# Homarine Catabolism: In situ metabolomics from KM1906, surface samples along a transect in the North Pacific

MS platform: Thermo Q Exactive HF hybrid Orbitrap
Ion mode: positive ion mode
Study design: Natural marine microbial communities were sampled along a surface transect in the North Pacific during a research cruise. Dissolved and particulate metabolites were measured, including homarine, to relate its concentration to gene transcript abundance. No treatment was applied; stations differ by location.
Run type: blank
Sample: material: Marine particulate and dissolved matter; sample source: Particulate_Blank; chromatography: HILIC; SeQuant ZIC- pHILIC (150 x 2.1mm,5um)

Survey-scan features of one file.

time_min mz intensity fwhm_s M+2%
5.65 95.025 2.1e5 62 -
5.65 141.508 1.2e5 7 -
5.65 140.641 1.2e5 10 -
5.68 94.046 7.3e5 21 -
5.70 313.143 1.4e5 558 -
5.72 97.084 8.0e5 7 -
5.72 234.077 1.7e5 446 -
5.72 166.098 1.5e5 483 -
5.74 94.546 1.3e5 5 -
5.76 88.076 5.8e5 9 -
5.82 97.084 5.9e5 5 -
5.87 193.002 1.4e5 418 -
5.88 115.123 3.4e5 61 -
5.90 83.061 1.1e6 99 -
5.94 100.076 2.6e5 59 -
5.94 112.062 1.6e5 16 -
6.03 75.100 2.1e5 145 -
6.06 88.076 6.0e5 100 -
6.06 115.123 2.9e5 32 -
6.08 102.092 1.6e5 308 -
6.20 124.087 8.7e5 172 -
6.20 247.167 6.7e5 327 -
6.22 113.108 1.0e6 175 -
6.22 156.138 1.4e5 427 -
6.31 111.092 4.0e5 25 -
6.33 125.071 2.5e5 31 -
6.37 125.038 2.8e5 133 -
6.50 94.546 1.1e5 41 -
6.59 100.076 2.4e5 412 -
6.60 112.062 1.9e5 13 -
6.67 125.038 4.2e5 17 -
6.67 115.123 2.9e5 76 -
6.68 276.196 9.0e5 807 -
6.68 141.074 6.8e5 7 -
6.68 228.196 2.2e5 1252 -
6.68 130.159 1.9e5 610 -
6.70 96.081 2.6e5 127 -
6.73 125.038 4.7e5 4 -
6.74 125.071 2.8e5 29 -
6.80 118.065 9.5e5 96 -
6.86 62.061 4.8e5 35 -
6.86 118.052 1.6e5 6 -
6.91 141.074 6.6e5 5 -
6.91 111.092 4.4e5 106 -
6.91 72.081 3.7e5 140 -
6.91 97.084 2.0e5 6 -
6.91 142.080 1.5e5 5 -
6.91 408.202 1.1e5 24 -
6.92 393.166 3.4e5 27 -
6.92 419.238 3.3e5 17 -
6.92 84.127 2.8e5 20 -
6.92 335.113 2.1e5 21 -
6.92 86.130 1.5e5 19 -
6.95 118.052 3.3e5 10 -
6.97 85.133 3.8e7 22 -
6.97 66.116 2.4e6 21 -
6.97 68.130 9.2e5 21 -
6.97 225.207 1.7e5 96 -
6.97 95.025 1.7e5 72 -
6.98 169.257 9.9e5 15 -
6.98 127.073 1.5e5 35 -
7.00 116.052 4.3e5 20 -
7.01 99.025 1.4e5 21 -
7.06 117.049 1.8e7 21 2
7.06 124.041 5.0e5 5 -
7.06 112.051 1.2e5 29 -
7.08 233.090 1.1e6 15 3
7.08 139.030 1.8e5 19 -
7.08 94.546 1.7e5 36 -
7.12 277.199 1.9e5 640 -
7.17 94.546 1.8e5 16 -
7.20 153.077 1.3e6 24 5
7.21 124.041 6.6e5 18 -
7.21 141.074 3.8e5 5 -
7.21 136.051 3.0e5 26 -
7.21 97.084 1.4e5 13 -
7.21 142.080 1.2e5 4 -
7.21 225.199 1.1e5 12 -
7.24 143.049 1.2e5 45 -
7.27 87.094 3.4e5 19 -
7.27 141.001 1.8e5 19 -
7.30 133.099 8.4e5 21 -
7.30 118.065 8.0e5 5 -
7.30 183.016 1.9e5 18 -
7.35 181.011 5.3e7 20 -
7.35 180.008 9.6e5 19 -
7.36 94.547 1.5e5 16 -
7.39 182.015 1.6e6 20 -
7.39 118.065 8.4e5 4 -
7.39 139.123 2.8e5 19 -
7.39 336.326 1.3e5 9 -
7.39 119.992 1.1e5 17 -
7.41 62.061 5.7e5 32 -
7.42 141.114 1.6e5 143 -
7.44 94.546 1.7e5 10 -
7.47 118.065 7.8e5 4 -
7.47 182.153 1.3e5 19 -
7.50 123.097 8.5e5 19 -
7.52 124.100 3.5e7 20 -
7.52 118.087 2.5e6 27 -
